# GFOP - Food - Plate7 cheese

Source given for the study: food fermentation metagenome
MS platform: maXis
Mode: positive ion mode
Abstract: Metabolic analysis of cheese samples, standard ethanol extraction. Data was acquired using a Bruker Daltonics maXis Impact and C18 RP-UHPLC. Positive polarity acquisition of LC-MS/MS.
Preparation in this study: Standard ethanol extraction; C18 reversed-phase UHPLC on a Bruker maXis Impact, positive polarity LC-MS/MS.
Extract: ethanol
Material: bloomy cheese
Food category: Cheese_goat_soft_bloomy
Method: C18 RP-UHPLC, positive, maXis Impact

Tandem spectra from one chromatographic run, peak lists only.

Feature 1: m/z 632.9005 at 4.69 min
70.0670 13
86.0981 21
155.0829 12
183.1517 59
185.1671 100
186.1706 12
211.1469 35
213.1621 41
245.1891 10
342.2432 47
343.2461 11
376.2205 10
404.7311 30
405.2328 16
410.2568 11
447.2757 10
448.2855 11
461.2749 18
461.7755 10
462.2812 13
510.8091 26
511.3104 18

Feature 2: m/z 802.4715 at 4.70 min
119.0835 24
129.1040 17
169.1348 25
197.1313 42
199.1102 16
226.1576 39
227.1057 22
230.1160 100
263.1426 25
296.2001 62
298.1802 23
325.2293 18
331.1651 59
342.1849 25
395.2694 28
397.2483 28
455.2726 24
471.3350 56
496.3181 19
549.3293 26
583.3310 41
725.4269 22

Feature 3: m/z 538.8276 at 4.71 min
86.0980 13
101.0720 8
129.1036 42
136.0774 100
137.0810 8
193.0998 90
194.1032 13
215.1408 8
221.0946 27
240.1008 11
242.1520 8
242.1893 8
243.1375 16
243.1729 7
258.1112 28
260.1998 30
261.2039 7
353.1866 11
371.1975 37
372.2007 9
373.2851 8
484.2842 10

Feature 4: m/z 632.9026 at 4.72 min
70.0676 15
86.0981 39
155.0837 10
183.1524 56
185.1679 100
186.1711 11
211.1473 31
213.1632 33
270.1859 10
342.2450 49
376.2205 15
390.7344 12
393.2301 10
404.7351 32
405.2318 14
410.2576 17
448.2883 15
461.2759 13
461.7772 11
462.2853 16
510.8108 27
511.3145 15

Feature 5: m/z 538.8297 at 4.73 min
86.0981 14
101.0723 8
129.1042 41
136.0780 100
137.0807 6
193.1003 77
194.1047 8
214.1584 8
215.1415 9
221.0966 20
240.1015 9
242.1574 7
242.1896 9
243.1385 13
243.1682 6
258.1121 25
260.2023 30
334.1789 7
371.1977 38
372.2009 6
373.2895 7
484.2846 9

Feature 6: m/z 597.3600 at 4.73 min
86.0982 22
101.0727 17
116.0725 67
120.0835 17
197.1324 20
199.1113 24
226.1222 48
227.1061 47
296.2001 19
297.1915 33
298.1808 70
342.1873 53
345.7176 20
369.2561 19
397.2506 83
398.2564 20
427.2757 18
455.2722 39
496.3202 100
497.3240 31
583.3340 29
593.3760 28

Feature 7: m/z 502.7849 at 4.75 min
70.0674 10
72.0825 18
120.0828 100
121.0863 10
141.1051 13
166.0889 41
169.0997 28
171.1523 42
199.1112 32
199.1474 42
217.1370 59
227.1066 69
228.1113 12
245.1322 52
246.1352 10
265.1576 10
270.1863 16
296.1660 9
316.1712 14
326.1761 24
367.2423 10
471.2325 23

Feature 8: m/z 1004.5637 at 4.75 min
217.1377 10
227.1064 23
245.1325 12
270.1855 9
316.1714 8
326.1762 29
367.2408 8
471.2320 15
486.3157 8
491.2587 100
492.2615 27
514.3115 17
570.3019 17
735.3845 83
736.3882 37
737.3902 9
740.4123 8
806.4207 24
807.4260 12
839.4825 16
840.4844 9
1004.5630 68

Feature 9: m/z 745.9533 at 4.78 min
70.0674 16
86.0988 16
169.1364 31
181.1005 28
183.1525 57
197.1319 28
199.1110 50
209.0958 54
211.1475 46
227.1064 43
280.1705 62
308.1656 33
326.1768 43
342.2449 90
343.2480 19
393.2565 40
421.2520 24
439.2632 28
478.2746 26
496.2857 17
711.4083 16
745.9534 100

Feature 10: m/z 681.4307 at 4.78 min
70.0672 10
169.1366 100
170.1396 11
183.1525 17
197.1320 64
198.1356 9
211.1473 13
310.2176 14
311.2201 3
342.2444 19
343.2487 4
367.2403 9
388.7506 3
496.8155 3
510.8121 12
511.3131 6
511.8162 3
559.3387 9
559.8412 7
615.8830 8
616.3829 7
681.4307 43

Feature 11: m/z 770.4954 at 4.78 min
171.1523 3
197.1315 3
199.1477 9
217.1381 2
245.1326 4
279.1752 4
296.2021 2
298.2175 3
342.1873 4
360.1994 3
376.2301 13
377.2317 3
395.2723 3
473.2843 100
474.2874 29
475.2908 5
572.3552 5
770.4948 6

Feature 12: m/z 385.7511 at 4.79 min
70.0677 20
72.0825 18
86.0991 14
98.0643 9
120.0830 91
121.0868 9
126.0571 17
132.1043 19
167.1206 11
169.1382 19
171.1522 86
172.1543 10
184.1445 9
195.1150 14
197.1314 16
199.1482 100
200.1519 11
217.1371 16
279.1755 10
280.2068 18
296.2023 16
298.2187 26

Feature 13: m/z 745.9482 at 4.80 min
70.0671 26
86.0976 25
169.1353 49
181.0993 33
183.1512 100
197.1308 37
199.1093 61
209.0947 66
211.1461 81
227.1051 51
229.1574 23
280.1693 67
308.1639 36
326.1737 45
342.2435 99
343.2449 29
393.2539 47
421.2506 32
439.2603 30
441.3155 21
478.2733 26
745.9476 92

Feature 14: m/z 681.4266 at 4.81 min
86.0984 32
169.1351 100
183.1509 49
185.1670 79
197.1310 65
211.1464 47
213.1622 41
231.1726 70
310.2159 16
342.2426 23
404.7308 38
405.2318 19
441.3139 25
461.2738 34
461.7765 19
462.2798 31
510.8096 78
511.3105 46
511.8121 18
567.3525 36
567.8525 24
681.4269 43

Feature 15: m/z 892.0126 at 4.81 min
136.0771 51
169.1352 18
181.0990 33
183.1513 11
197.1305 19
211.1468 15
258.1110 13
264.1362 10
275.1059 15
292.1324 89
293.1355 15
310.2158 10
342.2430 39
421.1769 67
422.1792 17
617.3011 14
681.4258 34
681.9294 25
682.4312 11
730.3857 19
745.9485 12
892.0123 100

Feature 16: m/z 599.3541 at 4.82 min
119.0829 11
120.0826 11
169.1352 17
195.1150 7
197.1305 29
217.1367 20
230.1161 38
245.1310 17
279.1739 16
296.2002 30
298.1793 12
331.1646 21
342.1849 11
360.1952 8
376.2277 32
377.2314 8
395.2693 10
397.2496 11
473.2819 100
474.2845 29
496.3195 8
527.2871 9

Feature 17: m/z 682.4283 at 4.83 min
86.0975 54
169.1334 19
183.1494 50
185.1646 86
211.1442 46
213.1599 52
231.1705 100
324.2286 26
404.7280 40
405.2263 17
441.3079 37
448.2767 19
461.2705 32
461.7695 23
462.2758 31
510.8042 82
511.3068 53
511.8073 18
553.3495 22
567.3474 43
567.8471 29
623.8849 19

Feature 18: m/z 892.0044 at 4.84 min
136.0756 63
169.1345 26
181.0970 42
183.1491 17
197.1287 16
211.1431 18
258.1081 13
275.1023 20
292.1300 100
293.1303 18
310.2139 12
342.2405 42
343.2444 10
421.1723 74
422.1759 16
617.2960 15
681.4175 38
681.9221 25
730.3790 17
746.4412 11
799.4866 9
892.0053 79

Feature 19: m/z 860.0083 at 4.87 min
169.1341 48
197.1290 36
211.1455 19
230.1143 48
231.1709 30
240.0990 24
258.1093 67
310.2133 23
338.1356 20
409.2111 21
437.2059 30
441.3102 39
454.2324 22
567.3176 22
615.8741 26
730.9568 52
731.4578 39
731.9587 19
850.5013 43
851.0038 40
851.5032 21
860.0084 100

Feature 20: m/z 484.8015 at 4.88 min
70.0671 28
86.0980 12
120.0830 23
132.1042 22
169.1363 24
171.1150 19
197.1320 42
199.1102 38
217.1358 15
279.1751 14
280.1705 18
296.2021 34
297.1974 13
298.1805 98
299.1831 17
369.2551 28
395.2687 16
397.2504 100
398.2528 25
468.3255 13
473.2836 10
478.3098 13

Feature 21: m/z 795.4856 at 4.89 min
183.1516 26
199.1102 31
209.0954 25
211.1474 26
227.1063 27
231.1734 49
280.1696 37
308.1643 18
324.2329 18
326.1759 31
393.2552 28
421.2519 21
439.2622 23
441.3139 42
478.2734 16
496.2843 14
566.3289 16
680.4028 20
680.9037 17
736.9451 16
737.4454 16
795.4857 100

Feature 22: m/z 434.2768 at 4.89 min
70.0670 19
120.0833 19
132.1044 9
167.1197 5
169.1359 44
170.1394 5
184.1418 15
195.1149 10
197.1314 91
198.1349 12
217.1353 8
279.1720 6
294.1859 17
296.2011 100
297.2047 18
365.2610 6
367.2749 16
368.2805 6
393.2547 20
394.2578 6
395.2711 59
396.2737 16

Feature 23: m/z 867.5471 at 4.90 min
169.1363 5
197.1314 12
296.2012 26
297.2042 4
342.1858 2
360.1982 2
367.2764 4
376.2293 7
393.2565 3
395.2707 12
396.2745 3
473.2831 100
474.2864 30
475.2888 5
492.3259 6
572.3526 5
573.3555 2
867.5474 28

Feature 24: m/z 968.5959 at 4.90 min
197.1304 2
296.1992 4
298.1814 10
369.2565 3
376.2297 4
395.2704 3
397.2507 24
398.2534 5
468.3234 4
473.2832 100
474.2867 30
475.2879 5
478.3094 3
496.3202 33
497.3251 7
572.3545 7
573.3567 2
593.3772 3
968.5964 30

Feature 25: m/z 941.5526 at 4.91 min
136.0778 33
169.1362 11
181.1001 21
197.1315 11
211.1473 9
231.1741 12
275.1071 10
292.1339 65
293.1368 11
421.1791 54
422.1821 12
441.3148 25
615.8811 10
617.3029 12
730.3892 18
730.9653 21
731.4669 17
825.9680 14
826.4684 13
882.5098 12
883.0116 12
941.5517 100

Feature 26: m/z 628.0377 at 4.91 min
70.0673 12
86.0984 25
118.0887 9
136.0780 100
137.0808 11
169.1364 26
181.1005 50
183.1517 16
197.1310 17
211.1478 7
231.1738 43
232.1762 7
258.1124 13
264.1392 9
275.1073 17
292.1339 70
293.1377 11
404.1521 7
421.1794 35
422.1815 8
510.8084 9
617.3038 7

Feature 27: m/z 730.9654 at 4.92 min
70.0672 11
169.1366 100
170.1394 8
183.1523 16
197.1322 75
198.1357 14
211.1481 15
231.1739 32
310.2159 18
324.2361 7
367.2404 12
441.3152 15
510.8132 27
511.3128 19
559.3403 24
559.8405 19
615.8799 17
616.3815 20
616.8840 11
672.4299 18
672.9299 10
730.9671 41

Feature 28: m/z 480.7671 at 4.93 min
70.0670 12
86.0988 5
119.0528 12
136.0777 100
137.0809 10
147.0453 10
169.1359 14
181.1006 18
183.1515 5
227.1080 5
257.1911 14
258.0832 6
258.1134 5
260.1414 5
275.1065 6
292.1339 23
293.1422 5
338.1403 5
421.1791 8
457.7411 7
458.2372 8
479.2637 5

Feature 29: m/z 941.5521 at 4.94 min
136.0776 52
169.1362 19
181.1003 32
183.1522 11
197.1318 15
211.1475 15
231.1741 18
258.1122 14
275.1074 14
292.1339 100
293.1367 16
310.2167 11
421.1789 74
422.1823 16
441.3146 33
617.3033 16
730.3901 20
730.9647 22
731.4665 18
825.9673 16
826.4690 14
941.5518 93

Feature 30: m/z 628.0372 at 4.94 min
70.0672 14
86.0976 28
118.0890 9
136.0775 100
137.0804 11
169.1344 14
181.1000 47
183.1523 14
197.1337 20
211.1471 8
231.1749 45
258.1129 13
264.1366 12
275.1080 10
292.1332 56
293.1361 11
310.2180 8
421.1794 29
422.1818 10
497.3202 6
510.8163 11
617.3013 9
